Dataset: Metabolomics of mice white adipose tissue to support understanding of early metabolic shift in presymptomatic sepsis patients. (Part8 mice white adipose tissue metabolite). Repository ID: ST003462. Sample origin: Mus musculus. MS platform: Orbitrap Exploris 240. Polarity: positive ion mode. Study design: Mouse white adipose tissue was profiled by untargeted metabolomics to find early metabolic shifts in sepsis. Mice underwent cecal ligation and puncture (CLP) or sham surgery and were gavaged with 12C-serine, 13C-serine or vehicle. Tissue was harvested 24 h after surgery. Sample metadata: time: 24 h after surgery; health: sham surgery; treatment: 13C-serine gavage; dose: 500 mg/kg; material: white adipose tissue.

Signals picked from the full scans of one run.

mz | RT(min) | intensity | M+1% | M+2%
172.992 | 1.56 | 1.8e5 | - | -
94.065 | 1.56 | 8.4e4 | - | -
260.197 | 1.58 | 1.7e5 | - | -
215.016 | 1.59 | 2.6e5 | 8 | -
72.081 | 1.59 | 2.2e5 | - | -
225.123 | 1.60 | 5.2e5 | 13 | -
134.118 | 1.60 | 3.4e5 | - | -
114.091 | 1.60 | 2.5e5 | - | -
186.106 | 1.61 | 3.5e5 | 11 | -
132.102 | 1.61 | 2.0e5 | - | -
292.018 | 1.61 | 1.4e5 | - | -
125.071 | 1.62 | 1.3e5 | - | -
365.105 | 1.62 | 1.1e5 | - | -
171.076 | 1.62 | 6.7e4 | - | -
116.107 | 1.65 | 5.4e5 | - | -
125.071 | 1.65 | 2.7e5 | - | -
144.066 | 1.65 | 1.8e5 | - | -
161.092 | 1.65 | 1.6e5 | - | -
139.042 | 1.65 | 7.7e4 | - | -
154.050 | 1.65 | 6.8e4 | - | -
148.133 | 1.66 | 2.1e5 | - | -
175.108 | 1.66 | 1.1e5 | - | -
75.044 | 1.67 | 6.8e4 | - | -
248.113 | 1.72 | 2.6e5 | 14 | -
189.123 | 1.72 | 2.0e5 | - | -
141.066 | 1.73 | 5.6e5 | 8 | -
127.073 | 1.75 | 7.5e5 | - | -
400.800 | 1.75 | 7.5e4 | - | -
80.049 | 1.76 | 8.0e5 | - | -
89.964 | 1.76 | 6.8e5 | - | -
255.145 | 1.76 | 1.3e5 | - | -
126.103 | 1.76 | 7.4e4 | - | -
198.087 | 1.77 | 4.9e5 | 8 | -
462.825 | 1.77 | 1.6e5 | - | -
140.071 | 1.78 | 5.5e5 | 7 | -
171.076 | 1.78 | 1.0e5 | - | -
229.129 | 1.81 | 3.9e5 | 9 | -
229.118 | 1.81 | 3.3e5 | 10 | -
73.969 | 1.81 | 2.9e5 | - | -
81.047 | 1.81 | 2.1e5 | - | -
109.032 | 1.81 | 1.2e5 | - | -
324.059 | 1.82 | 1.1e5 | - | -
116.107 | 1.83 | 3.5e5 | - | -
114.091 | 1.83 | 2.9e5 | - | -
255.097 | 1.83 | 1.9e5 | - | -
123.055 | 1.83 | 1.8e5 | - | -
218.011 | 1.83 | 1.3e5 | - | -
357.250 | 1.83 | 7.1e4 | - | -
176.164 | 1.84 | 2.4e5 | - | -
212.103 | 1.85 | 1.0e5 | - | -
74.096 | 1.87 | 3.3e5 | - | -
122.071 | 1.87 | 2.5e5 | - | -
159.013 | 1.87 | 1.2e5 | - | -
101.060 | 1.87 | 7.0e4 | - | -
256.275 | 1.89 | 6.2e5 | - | -
167.091 | 1.89 | 4.4e5 | 6 | -
140.143 | 1.89 | 3.1e5 | - | -
88.076 | 1.89 | 2.8e5 | - | -
173.165 | 1.89 | 1.6e5 | - | -
282.290 | 1.89 | 1.5e5 | - | -
395.411 | 1.89 | 1.3e5 | - | -
267.137 | 1.91 | 3.2e5 | - | -
134.081 | 1.91 | 1.2e5 | - | -
174.087 | 1.91 | 1.1e5 | - | -
431.818 | 1.91 | 9.7e4 | 24 | 19
114.091 | 1.92 | 3.9e5 | - | -
132.958 | 1.92 | 3.0e5 | - | -
131.118 | 1.92 | 1.2e5 | - | -
116.071 | 1.93 | 3.8e5 | - | -
130.050 | 1.93 | 3.2e5 | - | -
88.112 | 1.93 | 1.1e5 | - | -
176.103 | 1.93 | 9.7e4 | - | -
79.021 | 1.94 | 7.6e4 | - | -
76.039 | 1.96 | 1.1e5 | - | -
212.113 | 1.97 | 5.0e5 | 11 | -
217.068 | 1.97 | 3.9e5 | 11 | -
145.050 | 1.97 | 1.3e5 | - | -
180.087 | 1.97 | 1.1e5 | - | -
85.028 | 1.97 | 7.5e4 | - | -
212.139 | 1.99 | 1.6e5 | - | -
119.959 | 1.99 | 1.4e5 | - | -
114.066 | 1.99 | 7.3e4 | - | -
212.103 | 2.02 | 4.4e5 | 8 | -
130.086 | 2.02 | 4.4e5 | 6 | -
484.828 | 2.02 | 9.5e4 | 15 | -
129.102 | 2.02 | 7.3e4 | - | -
104.963 | 2.02 | 7.3e4 | - | -
88.076 | 2.03 | 2.5e5 | - | -
150.969 | 2.04 | 1.6e5 | - | -
189.087 | 2.06 | 2.5e5 | 12 | -
172.060 | 2.06 | 1.4e5 | - | -
130.050 | 2.06 | 1.3e5 | - | -
162.076 | 2.08 | 9.4e4 | - | -
115.050 | 2.09 | 5.5e5 | 4 | -
133.061 | 2.09 | 4.5e5 | 5 | -
90.055 | 2.09 | 3.3e5 | - | -
189.073 | 2.09 | 2.9e5 | 7 | -
155.043 | 2.09 | 8.5e4 | - | -
190.964 | 2.10 | 3.6e5 | - | -
308.899 | 2.10 | 1.6e5 | 10 | 9
144.958 | 2.10 | 9.3e4 | - | -
162.969 | 2.10 | 8.6e4 | - | -
307.915 | 2.10 | 7.8e4 | - | -
89.964 | 2.12 | 6.2e5 | - | -
146.118 | 2.14 | 1.4e5 | - | -
88.076 | 2.15 | 2.6e5 | - | -
246.145 | 2.15 | 9.2e4 | - | -
176.984 | 2.16 | 2.5e5 | - | -
96.044 | 2.18 | 2.1e5 | - | -
189.123 | 2.18 | 1.1e5 | - | -
114.091 | 2.20 | 2.7e5 | - | -
140.082 | 2.20 | 6.7e4 | - | -
141.959 | 2.24 | 1.9e5 | - | -
159.969 | 2.24 | 7.8e4 | - | -
256.082 | 2.24 | 6.8e4 | - | -
185.185 | 2.25 | 9.1e4 | - | -
158.118 | 2.29 | 1.4e5 | - | -
186.112 | 2.29 | 9.2e4 | - | -
133.032 | 2.34 | 4.7e5 | 6 | 4
104.053 | 2.34 | 2.9e5 | - | -
89.964 | 2.36 | 7.1e5 | - | -
111.055 | 2.36 | 8.7e4 | - | -
85.028 | 2.43 | 1.6e5 | - | -
73.969 | 2.44 | 3.0e5 | - | -
114.091 | 2.44 | 2.9e5 | - | -
400.800 | 2.44 | 7.4e4 | - | -
119.959 | 2.45 | 1.5e5 | - | -
145.049 | 2.46 | 5.0e5 | 7 | -
85.028 | 2.46 | 3.9e5 | - | -
141.066 | 2.46 | 1.8e5 | - | -
205.121 | 2.46 | 1.7e5 | - | -
462.825 | 2.46 | 1.6e5 | - | -
313.310 | 2.47 | 1.9e5 | - | -
73.969 | 2.48 | 3.3e5 | - | -
308.091 | 2.48 | 1.9e5 | 12 | 10
192.159 | 2.51 | 7.6e4 | - | -
85.028 | 2.58 | 9.6e4 | - | -
102.055 | 2.59 | 1.8e5 | - | -
84.044 | 2.62 | 2.8e5 | - | -
130.050 | 2.63 | 4.7e5 | 6 | -
245.077 | 2.63 | 2.1e5 | 11 | -
209.056 | 2.63 | 1.2e5 | 11 | -
267.059 | 2.63 | 1.1e5 | - | -
116.071 | 2.67 | 2.9e5 | 5 | -
86.096 | 2.67 | 2.6e5 | - | -
88.076 | 2.68 | 2.4e5 | - | -
167.092 | 2.71 | 2.5e5 | 9 | -
229.155 | 2.75 | 2.3e5 | 13 | -
217.129 | 2.78 | 1.6e5 | - | -
114.091 | 2.91 | 2.5e5 | - | -
192.159 | 2.92 | 1.5e5 | - | -
139.050 | 2.93 | 2.9e5 | 9 | -
79.956 | 3.17 | 1.3e5 | - | -
281.899 | 3.18 | 9.1e4 | - | -
168.066 | 3.21 | 1.2e5 | - | -
318.792 | 3.21 | 7.6e4 | - | -
139.050 | 3.32 | 1.9e5 | - | -
266.075 | 3.32 | 1.2e5 | - | -
487.178 | 3.33 | 3.2e5 | 21 | -
86.060 | 3.36 | 1.2e5 | - | -
160.133 | 3.38 | 1.5e5 | 10 | -
464.722 | 3.46 | 6.7e4 | 18 | -
257.247 | 3.48 | 1.6e5 | - | -
467.801 | 3.49 | 6.9e4 | 23 | -
114.091 | 3.52 | 2.5e5 | - | -
107.070 | 3.56 | 3.6e5 | 5 | -
89.060 | 3.56 | 2.2e5 | - | -
124.097 | 3.56 | 7.8e4 | - | -
137.970 | 3.61 | 8.8e4 | - | -
264.873 | 3.62 | 3.3e5 | - | -
136.062 | 3.68 | 1.5e5 | - | -
176.972 | 3.69 | 2.2e5 | - | -
115.963 | 3.71 | 1.1e5 | - | -
484.828 | 3.72 | 1.2e5 | - | -
263.889 | 3.73 | 2.7e5 | - | -
282.883 | 3.73 | 1.4e5 | - | -
86.096 | 3.82 | 7.9e5 | 5 | -
99.080 | 3.84 | 2.8e5 | 6 | -
114.091 | 3.89 | 2.5e5 | - | -
218.139 | 3.89 | 1.1e5 | - | -
135.969 | 3.94 | 4.6e5 | - | -
90.948 | 3.94 | 8.6e4 | - | -
136.953 | 3.94 | 7.4e4 | - | -
97.162 | 3.99 | 3.8e5 | - | -
119.959 | 3.99 | 1.5e5 | - | -
134.961 | 4.00 | 9.2e4 | - | -
73.969 | 4.01 | 3.3e5 | - | -
382.239 | 4.01 | 1.4e5 | - | -
359.041 | 4.01 | 8.5e4 | - | -
360.025 | 4.01 | 8.3e4 | - | -
242.089 | 4.03 | 7.2e5 | 9 | 12
477.391 | 4.03 | 3.0e5 | 51 | 10
114.091 | 4.03 | 2.4e5 | - | -
337.241 | 4.03 | 1.6e5 | - | -
383.247 | 4.03 | 1.6e5 | 15 | -
618.548 | 4.03 | 1.2e5 | 28 | -
532.317 | 4.03 | 1.1e5 | 57 | -
287.087 | 4.03 | 9.7e4 | - | -
164.147 | 4.03 | 9.3e4 | - | -
531.815 | 4.03 | 8.4e4 | - | -
813.624 | 4.03 | 7.6e4 | 43 | -
144.102 | 4.04 | 1.1e5 | - | -
476.384 | 4.04 | 1.0e5 | - | -
143.162 | 4.04 | 7.3e4 | - | -
241.083 | 4.05 | 1.2e5 | - | -
140.152 | 4.06 | 3.0e5 | - | -
94.147 | 4.06 | 1.7e5 | - | -
150.055 | 4.11 | 5.9e5 | 8 | -
168.066 | 4.11 | 5.2e5 | 9 | -
89.964 | 4.12 | 7.0e5 | - | -
252.144 | 4.13 | 1.0e5 | 12 | -
79.956 | 4.13 | 7.5e4 | - | -
132.102 | 4.15 | 8.0e5 | - | -
86.096 | 4.15 | 5.8e5 | - | -
462.825 | 4.16 | 9.2e4 | - | -
84.044 | 4.17 | 1.7e5 | - | -
162.956 | 4.18 | 2.3e5 | - | -
163.940 | 4.18 | 9.6e4 | - | -
87.100 | 4.18 | 8.5e4 | - | -
252.897 | 4.18 | 7.0e4 | - | -
232.027 | 4.20 | 1.4e5 | - | -
119.959 | 4.22 | 1.6e5 | - | -
467.801 | 4.22 | 7.5e4 | - | -
74.096 | 4.23 | 4.0e5 | - | -
88.076 | 4.23 | 2.4e5 | - | -
484.828 | 4.23 | 1.1e5 | - | -
103.050 | 4.23 | 7.3e4 | - | -
118.966 | 4.24 | 1.8e5 | - | -
295.891 | 4.24 | 6.8e4 | - | -
215.994 | 4.25 | 2.2e5 | - | -
254.139 | 4.25 | 1.3e5 | 16 | -
132.958 | 4.27 | 3.6e5 | - | -
336.010 | 4.27 | 7.8e4 | - | -
295.066 | 4.28 | 7.5e5 | 14 | -
138.043 | 4.28 | 6.1e5 | 7 | -
175.002 | 4.28 | 3.4e5 | 8 | -
90.055 | 4.28 | 1.3e5 | - | -
236.971 | 4.29 | 1.6e5 | - | -
288.108 | 4.29 | 7.5e4 | - | -
335.006 | 4.30 | 6.7e5 | - | -
337.004 | 4.30 | 3.3e5 | 12 | -
148.977 | 4.30 | 2.2e5 | - | -
119.959 | 4.30 | 1.8e5 | - | -
225.126 | 4.31 | 1.0e5 | - | -
215.994 | 4.32 | 2.2e5 | - | -
217.992 | 4.32 | 1.1e5 | - | -
216.978 | 4.32 | 8.0e4 | - | -
181.026 | 4.34 | 2.7e5 | - | -
84.044 | 4.35 | 1.9e5 | - | -
75.044 | 4.35 | 9.4e4 | - | -
167.091 | 4.36 | 6.7e5 | 7 | 4
83.060 | 4.36 | 1.0e5 | - | -
146.118 | 4.37 | 4.1e5 | 8 | -
139.050 | 4.37 | 2.1e5 | - | -
121.040 | 4.37 | 1.1e5 | - | -
152.107 | 4.38 | 4.7e5 | 10 | -
119.070 | 4.38 | 6.7e4 | - | -
189.073 | 4.40 | 4.9e5 | 7 | -
226.082 | 4.40 | 3.1e5 | - | -
403.230 | 4.40 | 2.1e5 | - | -
228.098 | 4.40 | 1.2e5 | - | -
136.076 | 4.41 | 5.0e5 | - | -
123.044 | 4.41 | 1.5e5 | - | -
282.006 | 4.41 | 1.2e5 | - | -
147.044 | 4.41 | 1.1e5 | - | -
288.203 | 4.43 | 8.6e4 | - | -
230.125 | 4.45 | 3.4e5 | - | -
176.128 | 4.46 | 1.2e5 | - | -
239.248 | 4.46 | 1.0e5 | - | -
221.096 | 4.47 | 9.4e4 | - | -
258.108 | 4.48 | 4.2e5 | - | -
126.066 | 4.48 | 3.2e5 | - | -
204.087 | 4.48 | 1.1e5 | - | -
261.094 | 4.48 | 1.0e5 | - | -
484.828 | 4.48 | 8.7e4 | - | -
239.112 | 4.48 | 7.5e4 | - | -
256.139 | 4.48 | 6.7e4 | - | -
74.060 | 4.49 | 4.2e5 | - | -
116.071 | 4.51 | 2.5e5 | - | -
301.150 | 4.51 | 1.7e5 | - | -
308.087 | 4.52 | 5.4e5 | 37 | -
450.238 | 4.52 | 4.2e5 | - | -
213.123 | 4.52 | 3.3e5 | - | -
667.078 | 4.52 | 2.5e5 | 51 | 38
73.969 | 4.52 | 2.4e5 | - | -
102.091 | 4.52 | 2.2e5 | - | -
203.178 | 4.52 | 1.9e5 | - | -
130.050 | 4.52 | 1.1e5 | - | -
204.134 | 4.54 | 4.0e5 | - | -
102.128 | 4.55 | 8.8e4 | - | -
175.023 | 4.56 | 3.2e5 | - | -
114.091 | 4.56 | 3.0e5 | - | -
252.965 | 4.56 | 1.9e5 | - | -
154.025 | 4.56 | 1.3e5 | - | -
117.055 | 4.56 | 1.1e5 | - | -
352.890 | 4.56 | 8.4e4 | - | -
187.108 | 4.56 | 6.9e4 | - | -
332.134 | 4.59 | 1.3e5 | - | -
170.081 | 4.59 | 6.6e4 | - | -
132.958 | 4.60 | 7.0e5 | - | -
283.033 | 4.61 | 2.4e5 | - | -
345.002 | 4.61 | 2.2e5 | 13 | -
154.123 | 4.61 | 2.1e5 | - | -
444.926 | 4.61 | 1.8e5 | - | -
118.123 | 4.61 | 1.7e5 | - | -
133.050 | 4.61 | 1.6e5 | - | -
172.170 | 4.61 | 1.2e5 | - | -
172.147 | 4.61 | 8.7e4 | - | -
96.081 | 4.61 | 8.6e4 | - | -
136.062 | 4.62 | 1.2e5 | - | -
86.060 | 4.66 | 3.1e5 | - | -
210.112 | 4.66 | 1.8e5 | 12 | -
235.119 | 4.66 | 1.1e5 | - | -
196.181 | 4.67 | 4.4e5 | - | -
338.075 | 4.67 | 1.8e5 | - | -
96.044 | 4.68 | 1.6e5 | - | -
168.066 | 4.68 | 7.1e4 | - | -
327.682 | 4.69 | 4.2e5 | - | -
204.134 | 4.69 | 2.1e5 | - | -
188.092 | 4.69 | 6.7e4 | - | -
124.053 | 4.72 | 5.4e5 | - | -
202.004 | 4.73 | 2.7e5 | - | -
204.002 | 4.73 | 1.4e5 | - | -
332.134 | 4.73 | 8.4e4 | - | -
222.980 | 4.73 | 6.9e4 | - | -
250.144 | 4.74 | 1.6e5 | 24 | -
159.013 | 4.74 | 1.3e5 | - | -
241.155 | 4.74 | 1.3e5 | 18 | -
365.174 | 4.74 | 8.2e4 | - | -
145.049 | 4.74 | 8.0e4 | - | -
252.123 | 4.75 | 1.7e5 | - | -
233.150 | 4.75 | 1.3e5 | - | -
89.071 | 4.75 | 8.8e4 | - | -
200.103 | 4.76 | 1.3e5 | - | -
172.108 | 4.76 | 7.4e4 | - | -
135.044 | 4.76 | 6.9e4 | - | -
198.209 | 4.77 | 1.0e5 | - | -
123.092 | 4.77 | 9.4e4 | - | -
230.175 | 4.78 | 1.1e5 | - | -
159.065 | 4.78 | 9.3e4 | - | -
97.028 | 4.81 | 2.6e5 | - | -
229.155 | 4.82 | 5.1e5 | 13 | -
236.128 | 4.82 | 3.4e5 | 14 | -
126.066 | 4.82 | 1.7e5 | - | -
177.076 | 4.82 | 9.5e4 | - | -
218.175 | 4.82 | 9.4e4 | - | -
72.044 | 4.82 | 6.7e4 | - | -
156.138 | 4.84 | 6.8e5 | 11 | -
174.124 | 4.85 | 3.2e5 | - | -
185.092 | 4.85 | 2.9e5 | - | -
387.089 | 4.88 | 3.8e5 | - | -
271.140 | 4.88 | 2.6e5 | - | -
431.819 | 4.88 | 7.7e4 | - | -
212.206 | 4.89 | 1.4e5 | - | -
212.103 | 4.89 | 1.1e5 | - | -
89.964 | 4.90 | 3.1e5 | - | -
172.133 | 4.90 | 1.4e5 | - | -
217.068 | 4.90 | 8.8e4 | - | -
217.118 | 4.92 | 1.6e5 | - | -
435.202 | 4.92 | 1.2e5 | - | -
167.118 | 4.92 | 9.2e4 | - | -
251.064 | 4.93 | 4.1e5 | - | -
113.035 | 4.93 | 1.9e5 | - | -
117.055 | 4.93 | 1.5e5 | - | -
168.066 | 4.94 | 3.4e5 | - | -
238.144 | 4.94 | 3.1e5 | - | -
226.155 | 4.94 | 1.6e5 | - | -
278.125 | 4.94 | 1.5e5 | - | -
160.097 | 4.94 | 1.3e5 | - | -
262.165 | 4.95 | 2.5e5 | - | -
124.076 | 4.95 | 7.6e4 | - | -
112.051 | 4.96 | 3.1e5 | - | -
74.060 | 4.96 | 2.5e5 | - | -
178.123 | 4.97 | 1.2e5 | 14 | -
186.185 | 4.97 | 1.1e5 | - | -
165.076 | 4.97 | 8.2e4 | - | -
187.058 | 4.97 | 6.7e4 | - | -
86.060 | 4.99 | 2.3e5 | - | -
385.129 | 5.00 | 4.6e5 | - | -
478.108 | 5.00 | 3.5e5 | - | -
203.139 | 5.01 | 6.0e5 | - | -
246.206 | 5.01 | 4.8e5 | - | -
86.096 | 5.01 | 2.1e5 | - | -
104.963 | 5.01 | 1.6e5 | - | -
288.203 | 5.02 | 1.4e5 | - | -
166.086 | 5.02 | 6.6e4 | - | -
431.141 | 5.03 | 1.8e5 | - | -
297.144 | 5.03 | 1.6e5 | - | -
155.082 | 5.03 | 9.5e4 | - | -
261.144 | 5.05 | 1.3e5 | - | -
257.113 | 5.05 | 9.3e4 | - | -
114.066 | 5.05 | 8.6e4 | - | -
599.091 | 5.06 | 5.2e5 | - | -
369.013 | 5.06 | 3.5e5 | - | -
313.126 | 5.06 | 2.9e5 | - | -
601.089 | 5.06 | 2.2e5 | - | -
149.961 | 5.06 | 1.0e5 | - | -
159.028 | 5.06 | 1.0e5 | - | -
274.201 | 5.06 | 9.8e4 | - | -
514.944 | 5.06 | 8.0e4 | - | -
